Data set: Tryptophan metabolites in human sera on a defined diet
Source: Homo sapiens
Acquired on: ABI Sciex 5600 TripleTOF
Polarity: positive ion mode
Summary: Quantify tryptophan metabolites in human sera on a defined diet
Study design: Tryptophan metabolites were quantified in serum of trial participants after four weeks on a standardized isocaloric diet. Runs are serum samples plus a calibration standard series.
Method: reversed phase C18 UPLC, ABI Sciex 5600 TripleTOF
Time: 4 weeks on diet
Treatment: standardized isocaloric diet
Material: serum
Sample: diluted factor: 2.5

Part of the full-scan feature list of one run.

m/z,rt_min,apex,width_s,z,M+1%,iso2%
82.020,0.62,9.0e2,7,-,-,-
110.018,0.65,2.7e3,9,-,-,-
145.048,0.65,8.8e2,9,-,-,-
175.136,0.73,3.8e3,18,-,-,-
191.095,0.73,2.3e3,21,1,13,-
130.097,0.73,1.7e3,11,1,8,-
408.966,0.73,1.4e3,9,-,-,-
147.126,0.73,1.4e3,14,1,11,-
200.060,0.73,1.3e3,16,1,19,-
170.109,0.73,9.6e2,21,1,15,-
463.080,0.73,9.2e2,14,-,-,-
177.078,0.73,8.6e2,21,-,-,-
104.115,0.77,2.6e3,11,-,-,-
174.955,0.85,2.1e3,16,-,-,-
226.974,0.88,5.4e4,16,1,5,2
430.962,0.88,5.2e4,16,1,8,3
158.978,0.88,3.2e4,16,1,3,1
362.966,0.88,3.0e4,16,1,9,4
498.958,0.88,2.9e4,14,1,11,-
90.983,0.88,1.2e4,16,1,2,-
242.951,0.88,8.1e3,14,1,5,11
446.939,0.88,6.4e3,14,1,9,13
378.943,0.88,4.8e3,14,1,9,11
294.971,0.88,4.4e3,16,1,5,-
327.087,0.88,2.5e3,16,1,13,-
219.105,0.88,2.5e3,16,-,-,-
106.959,0.88,1.4e3,16,-,-,-
310.948,0.88,1.2e3,14,-,-,-
336.052,0.88,9.2e2,16,-,-,-
203.073,0.96,5.6e4,7,1,14,3
162.128,0.96,1.8e4,9,-,-,-
140.081,0.96,9.6e3,11,-,-,-
114.076,0.96,6.7e3,14,-,-,-
104.115,0.96,6.1e3,9,-,-,-
169.075,0.96,2.6e3,7,-,-,-
170.002,0.96,9.2e2,7,-,-,-
116.080,1.00,1.4e4,7,-,-,-
118.096,1.00,8.8e3,9,1,9,-
70.070,1.00,3.3e3,7,-,-,-
294.037,1.00,1.5e3,16,-,-,-
298.133,1.00,1.2e3,9,-,-,-
241.056,1.00,9.8e2,9,-,-,-
144.115,1.04,1.5e4,14,1,14,-
72.085,1.04,6.5e3,7,-,-,-
230.118,1.04,1.2e3,7,-,-,-
55.057,1.04,9.6e2,11,-,-,-
229.178,1.11,2.8e3,18,1,22,-
241.179,1.11,1.1e3,14,-,-,-
54.012,1.15,7.4e3,9,-,-,-
130.097,1.15,3.6e3,12,1,8,-
267.087,1.15,1.9e3,9,-,-,-
84.087,1.15,1.3e3,7,-,-,-
79.026,1.19,2.0e4,7,1,10,17
280.169,1.19,5.4e3,9,-,-,-
64.002,1.19,3.1e3,7,-,-,-
142.037,1.19,2.1e3,7,-,-,-
61.014,1.19,9.0e2,7,-,-,-
169.051,1.23,1.4e4,7,-,-,-
137.057,1.23,5.2e3,11,-,-,-
147.057,1.27,1.1e3,9,-,-,-
132.113,1.38,7.7e3,18,-,-,-
291.101,1.38,9.1e2,11,1,16,-
130.061,1.54,2.2e3,9,1,12,-
294.186,1.65,8.8e2,18,1,19,-
68.016,1.65,8.5e2,62,-,-,-
276.173,1.69,8.7e2,18,1,19,-
153.080,1.73,2.1e3,14,-,-,-
86.066,1.73,1.8e3,11,1,10,-
232.178,2.00,2.5e3,14,-,-,-
192.084,2.07,1.8e3,14,1,16,-
209.113,2.07,1.8e3,9,1,15,-
54.012,2.23,8.2e3,62,-,-,-
166.101,2.26,3.4e4,9,1,15,2
120.091,2.26,3.3e4,9,1,14,1
103.062,2.30,2.6e3,11,-,-,-
149.073,2.30,2.6e3,9,-,-,-
131.060,2.30,1.7e3,9,-,-,-
79.027,2.46,1.0e3,41,-,-,-
247.154,2.46,8.7e2,9,-,-,-
328.175,2.72,1.8e3,9,1,28,-
310.162,2.72,1.6e3,9,-,-,-
158.976,2.76,2.1e3,16,1,13,-
100.083,2.76,1.4e3,12,-,-,-
117.944,2.76,8.9e2,18,-,-,-
87.087,2.88,3.0e3,7,-,-,-
130.978,2.99,2.0e3,11,-,-,-
352.351,2.99,1.3e3,11,-,-,-
186.076,2.99,1.1e3,60,-,-,-
188.088,3.03,1.2e5,7,-,-,-
205.117,3.03,7.2e4,7,-,-,-
146.073,3.03,9.9e3,7,-,-,-
159.106,3.03,6.2e3,7,1,12,-
118.075,3.03,4.1e3,7,-,-,-
132.092,3.03,3.1e3,7,-,-,-
190.095,3.03,2.8e3,7,-,-,-
130.076,3.03,1.6e3,7,-,-,-
227.102,3.03,9.4e2,7,-,-,-
185.099,3.22,8.7e2,14,-,-,-
185.146,3.38,4.1e3,9,-,-,-
126.102,3.38,9.8e2,14,-,-,-
352.351,3.45,1.7e3,12,1,37,-
114.101,3.84,1.3e3,7,-,-,-
188.088,3.95,2.1e3,7,-,-,-
231.144,3.95,8.9e2,7,-,-,-
333.180,3.99,9.0e2,12,-,-,-
114.101,4.03,1.0e3,9,-,-,-
169.101,4.10,1.9e4,14,1,13,-
151.089,4.10,1.1e4,9,-,-,-
123.090,4.10,1.0e4,9,1,12,-
258.044,4.10,3.1e3,7,-,-,-
95.092,4.10,2.8e3,9,-,-,-
141.103,4.10,2.1e3,12,-,-,-
105.078,4.10,1.4e3,9,-,-,-
286.044,4.10,1.0e3,9,-,-,-
192.016,4.14,5.5e3,7,-,-,-
173.097,4.14,1.9e3,7,-,-,-
213.095,4.14,1.1e3,14,-,-,-
153.105,4.30,8.5e2,11,-,-,-
156.116,4.33,1.3e3,11,-,-,-
275.173,4.60,3.0e3,7,-,-,-
180.117,4.60,1.8e3,7,-,-,-
211.115,4.72,1.3e3,7,-,-,-
217.129,4.79,3.1e3,9,1,14,-
180.084,4.79,8.6e2,14,-,-,-
209.099,4.99,2.4e3,7,1,17,-
169.102,4.99,1.3e3,14,1,16,-
123.091,4.99,9.0e2,9,-,-,-
187.115,5.10,3.9e3,9,-,-,-
227.113,5.10,3.8e3,14,-,-,-
313.188,5.14,7.9e4,7,-,-,-
120.091,5.14,1.6e3,7,-,-,-
195.101,5.18,4.1e3,9,1,18,-
183.120,5.29,9.0e2,9,-,-,-
231.146,5.41,2.8e3,7,-,-,-
123.091,5.41,2.1e3,9,-,-,-
169.102,5.41,2.1e3,21,-,-,-
141.103,5.41,1.2e3,12,-,-,-
258.046,5.41,1.2e3,12,-,-,-
210.103,5.41,1.1e3,9,-,-,-
151.089,5.41,1.1e3,9,-,-,-
95.093,5.41,1.1e3,9,-,-,-
227.151,5.56,2.0e4,9,1,16,-
285.162,5.56,1.6e4,16,-,-,-
316.095,5.56,3.2e3,18,-,-,-
153.105,5.60,3.4e3,7,1,16,-
135.092,5.60,2.1e3,9,-,-,-
125.106,5.60,1.8e3,9,-,-,-
107.094,5.60,1.1e3,9,-,-,-
211.165,5.68,2.5e3,14,-,-,-
96.968,5.68,1.9e3,71,-,-,-
112.965,5.68,1.3e3,62,-,-,-
333.225,5.87,1.0e3,11,-,-,-
194.134,6.06,1.4e4,9,1,13,3
172.149,6.06,1.2e4,9,1,12,-
155.121,6.06,1.0e4,9,1,11,-
109.110,6.06,5.6e3,9,1,9,-
212.147,6.06,1.7e3,9,-,-,-
197.137,6.10,9.3e2,16,-,-,-
241.130,6.17,5.4e3,7,1,26,-
201.132,6.17,5.3e3,16,-,-,-
202.136,6.17,1.4e3,14,-,-,-
286.231,6.29,6.6e3,7,1,26,-
252.183,6.37,1.1e3,11,-,-,-
153.037,6.37,8.5e2,12,-,-,-
206.101,6.40,2.1e3,7,-,-,-
299.173,6.40,1.5e3,9,-,-,-
197.136,6.44,4.3e3,9,-,-,-
286.232,6.44,1.5e3,9,-,-,-
285.161,6.44,1.1e3,18,-,-,-
115.048,6.56,1.1e3,11,-,-,-
299.177,6.75,2.6e3,12,1,33,-
259.180,6.75,1.9e3,9,-,-,-
239.115,6.75,1.0e3,7,-,-,-
153.037,6.75,1.0e3,14,-,-,-
173.096,6.75,9.6e2,16,-,-,-
184.151,6.86,6.8e3,7,-,-,-
186.076,6.86,9.9e2,14,-,-,-
267.149,7.09,9.5e2,14,-,-,-
130.076,7.25,1.9e3,9,-,-,-
301.151,7.25,9.2e2,16,-,-,-
185.132,7.28,1.9e3,9,-,-,-
311.180,7.36,2.9e3,9,-,-,-
271.182,7.36,2.8e3,23,1,20,-
253.170,7.36,1.1e3,18,-,-,-
215.149,7.44,2.9e4,9,1,14,-
255.147,7.44,2.5e4,9,1,16,-
171.117,7.44,2.1e4,9,-,-,-
125.106,7.44,1.9e4,9,-,-,-
313.195,7.44,1.8e4,16,-,-,-
211.115,7.44,1.7e4,7,-,-,-
97.108,7.44,6.2e3,11,-,-,-
273.197,7.44,5.0e3,9,-,-,-
169.101,7.44,3.1e3,11,-,-,-
107.094,7.44,2.2e3,7,-,-,-
153.104,7.44,2.1e3,7,-,-,-
195.118,7.44,2.1e3,9,-,-,-
135.092,7.44,1.6e3,9,-,-,-
83.091,7.44,1.6e3,16,-,-,-
109.110,7.44,1.2e3,9,-,-,-
111.089,7.44,9.7e2,9,-,-,-
155.121,7.44,9.1e2,9,-,-,-
151.089,7.44,9.1e2,9,-,-,-
129.065,7.51,3.3e3,9,-,-,-
197.136,7.51,1.6e3,9,-,-,-
271.119,7.51,1.3e3,14,-,-,-
101.068,7.51,1.2e3,9,-,-,-
111.053,7.51,1.2e3,7,-,-,-
277.131,7.51,1.1e3,11,-,-,-
310.235,7.55,1.3e3,7,-,-,-
186.167,7.63,3.7e3,9,1,13,-
208.151,7.63,2.7e3,12,1,19,-
169.138,7.63,2.0e3,9,1,13,-
300.179,7.63,9.3e2,12,-,-,-
273.198,7.67,1.3e4,9,-,-,-
313.196,7.67,1.2e4,7,-,-,-
255.185,7.67,9.1e3,14,-,-,-
274.202,7.67,4.9e3,16,-,-,-
317.223,7.67,4.1e3,11,-,-,-
256.189,7.67,3.6e3,11,-,-,-
169.102,7.67,2.4e3,12,-,-,-
187.115,7.67,2.2e3,16,-,-,-
211.154,7.67,9.3e2,11,-,-,-
123.091,7.67,8.8e2,12,-,-,-
152.030,7.71,1.3e4,9,-,-,-
109.110,7.71,1.8e3,9,-,-,-
155.121,7.71,9.8e2,9,-,-,-
299.178,7.82,1.6e3,16,-,-,-
259.181,7.86,1.2e3,14,-,-,-
333.180,8.01,5.8e3,12,-,-,-
68.016,8.01,1.2e3,62,-,-,-
195.118,8.05,2.4e3,7,-,-,-
130.977,8.05,1.5e3,55,1,9,-
405.291,8.05,1.2e3,12,-,-,-
109.111,8.05,1.0e3,9,-,-,-
215.146,8.05,9.3e2,14,-,-,-
198.168,8.17,7.3e3,9,-,-,-
267.149,8.17,1.6e3,9,-,-,-
287.215,8.28,1.5e3,7,-,-,-
327.213,8.28,9.0e2,7,-,-,-
299.171,8.32,1.6e3,23,1,31,-
139.124,8.36,6.4e3,7,-,-,-
157.136,8.36,1.7e3,7,-,-,-
197.135,8.36,1.6e3,12,-,-,-
121.111,8.36,1.3e3,9,-,-,-
341.129,8.55,1.0e3,7,1,19,-
327.213,8.59,2.3e3,9,-,-,-
331.242,8.59,2.1e3,11,-,-,-
229.166,8.66,1.3e5,9,-,-,-
269.164,8.66,1.2e5,9,1,20,2
230.169,8.66,6.4e4,9,1,9,-
171.118,8.66,1.9e4,9,1,7,-
247.179,8.66,1.8e4,9,-,-,-
125.107,8.66,8.6e3,9,-,-,-
211.154,8.66,3.1e3,9,1,13,-
97.108,8.66,2.4e3,14,1,7,-
153.105,8.66,1.2e3,9,-,-,-
313.196,8.66,1.1e3,16,-,-,-
266.156,8.66,9.3e2,16,-,-,-
234.171,8.70,1.5e3,9,-,-,-
212.185,8.70,9.7e2,9,-,-,-
249.183,8.74,3.4e3,7,-,-,-
127.122,8.74,1.3e3,9,-,-,-
200.184,8.74,9.6e2,7,-,-,-
210.169,8.74,9.3e2,9,-,-,-
225.132,8.78,1.8e3,14,-,-,-
139.123,8.78,1.3e3,7,-,-,-
229.166,8.82,1.4e5,7,1,18,-
269.164,8.82,1.1e5,7,1,15,-
247.179,8.82,1.0e4,7,-,-,-
171.118,8.82,9.7e3,7,1,11,-
300.098,8.82,7.4e3,7,1,21,-
125.107,8.82,4.2e3,7,-,-,-
303.106,8.82,1.6e3,7,1,13,40
291.149,8.82,1.5e3,7,-,-,-
97.108,8.82,1.4e3,7,-,-,-
211.154,8.82,1.4e3,9,-,-,-
341.129,8.82,1.1e3,9,-,-,-
292.219,8.89,2.4e3,18,-,-,-
314.266,8.93,1.0e4,12,-,-,-
464.243,8.93,4.7e3,7,1,23,-
96.968,8.93,1.6e3,74,-,-,-
158.976,8.93,1.4e3,37,1,14,-
209.136,8.93,1.2e3,12,1,13,-
130.977,8.93,1.2e3,12,1,13,-
112.965,8.93,1.0e3,39,-,-,-
186.076,8.93,9.1e2,9,1,21,-
139.124,9.05,1.4e3,9,-,-,-
165.143,9.05,9.2e2,11,-,-,-
200.184,9.09,6.2e3,11,1,17,-
222.169,9.09,6.2e3,11,1,18,-
183.155,9.09,2.9e3,11,1,15,-
212.186,9.35,1.9e4,7,-,-,-
252.183,9.35,9.1e3,7,-,-,-
295.183,9.35,4.6e3,9,-,-,-
273.198,9.35,1.5e3,14,-,-,-
54.012,9.43,1.6e4,41,-,-,-
223.116,9.43,1.6e4,9,-,-,-
201.132,9.43,5.3e3,9,-,-,-
115.048,9.43,2.3e3,7,-,-,-
87.050,9.43,9.3e2,9,-,-,-
352.285,9.55,1.2e3,21,1,24,-
234.171,9.55,1.1e3,12,-,-,-
292.220,9.55,8.4e2,14,-,-,-
301.234,9.58,1.5e3,14,-,-,-
341.231,9.58,1.0e3,18,-,-,-
283.182,9.66,3.2e4,7,1,25,-
243.185,9.66,2.7e4,7,-,-,-
157.101,9.66,4.3e3,7,-,-,-
314.116,9.66,2.9e3,9,-,-,-
225.172,9.66,1.7e3,9,-,-,-
355.148,9.66,9.1e2,16,-,-,-
328.284,9.74,8.6e3,9,-,-,-
229.167,9.74,1.7e3,9,-,-,-
347.268,9.78,1.5e3,14,-,-,-
325.284,9.78,1.3e3,14,-,-,-
316.282,9.81,2.3e4,7,-,-,-
350.292,9.85,1.7e3,23,-,-,-
243.184,9.89,3.4e4,9,1,14,-
283.182,9.89,2.6e4,9,1,15,-
327.214,9.89,2.3e4,7,1,15,-
287.216,9.89,1.4e4,16,1,21,-
314.116,9.89,2.6e3,14,-,-,-
261.197,9.89,1.9e3,9,-,-,-
214.202,9.93,1.5e3,9,-,-,-
122.106,9.93,9.4e2,14,-,-,-
224.189,9.93,9.2e2,14,-,-,-
185.135,10.01,5.3e3,7,-,-,-
125.106,10.01,2.3e3,9,-,-,-
239.150,10.04,2.5e3,9,-,-,-
153.141,10.04,1.6e3,9,1,15,-
135.129,10.04,1.2e3,9,-,-,-
295.183,10.27,1.7e3,21,-,-,-
350.269,10.27,1.6e3,14,1,21,-
283.182,10.27,9.2e2,11,-,-,-
334.271,10.27,8.9e2,32,-,-,-
327.214,10.31,1.2e3,9,-,-,-
237.134,10.39,3.2e3,7,-,-,-
215.149,10.39,2.0e3,9,1,18,-
330.300,10.39,1.1e3,9,-,-,-
255.186,10.39,8.8e2,14,1,17,-
277.070,10.43,3.1e4,9,-,-,-
236.186,10.43,2.1e4,9,1,13,-
214.201,10.43,2.0e4,9,1,15,2
197.173,10.43,5.1e3,9,1,13,-
179.160,10.43,2.1e3,9,1,15,-
254.199,10.43,2.1e3,14,-,-,-
213.167,10.43,1.2e3,9,-,-,-
161.147,10.43,1.2e3,9,1,13,-
226.203,10.50,1.4e4,7,1,18,-
266.201,10.50,7.6e3,7,-,-,-
244.216,10.50,5.2e3,7,-,-,-
346.297,10.50,2.7e3,14,-,-,-
368.281,10.50,2.6e3,14,-,-,-
315.251,10.58,4.1e3,11,1,20,-
355.249,10.58,3.7e3,12,1,18,-
297.238,10.58,1.0e3,23,-,-,-
361.286,10.70,3.6e3,14,-,-,-
341.231,10.70,2.7e3,9,-,-,-
369.392,10.70,1.4e3,25,-,-,-
352.284,10.70,1.2e3,14,-,-,-
369.231,10.73,8.8e3,11,-,-,-
428.246,10.73,3.1e3,7,1,28,-
342.301,10.73,2.6e3,9,1,19,-
388.249,10.73,1.5e3,7,1,17,-
354.301,10.73,1.2e3,11,-,-,-
383.210,10.73,1.2e3,11,-,-,-
297.199,10.81,1.5e5,7,-,-,-
257.201,10.81,1.4e5,7,-,-,-
275.214,10.81,1.2e5,7,1,30,2
258.205,10.81,7.5e4,7,1,11,-
298.203,10.81,6.2e4,7,1,9,-
171.118,10.81,3.5e4,7,-,-,-
125.107,10.81,9.1e3,7,-,-,-
239.189,10.81,8.5e3,7,-,-,-
189.131,10.81,3.9e3,7,-,-,-
221.176,10.81,2.0e3,7,-,-,-
320.278,10.85,4.5e3,7,-,-,-
313.174,10.85,3.7e3,7,1,17,20
319.185,10.85,2.2e3,7,-,-,-
329.136,10.85,1.5e3,7,-,-,-
227.082,10.85,9.5e2,7,-,-,-
353.232,10.85,8.5e2,11,-,-,-
290.299,10.93,1.8e3,7,-,-,-
158.976,10.93,1.2e3,14,-,-,-
246.176,10.96,1.4e3,11,1,15,-
369.228,10.96,1.0e3,14,-,-,-
341.231,11.00,3.3e3,11,1,20,-
215.149,11.00,2.0e3,11,-,-,-
96.968,11.00,1.3e3,16,-,-,-
301.232,11.00,1.2e3,11,-,-,-
68.016,11.00,1.1e3,14,-,-,-
334.270,11.00,9.8e2,11,1,26,-
455.274,11.00,9.7e2,9,-,-,-
257.201,11.08,1.5e4,14,1,28,-
297.199,11.08,1.3e4,14,1,27,5
255.233,11.08,3.6e3,9,-,-,-
277.218,11.08,3.6e3,7,-,-,-
355.212,11.08,2.5e3,9,-,-,-
315.213,11.08,1.9e3,16,-,-,-
328.131,11.08,1.8e3,14,-,-,-
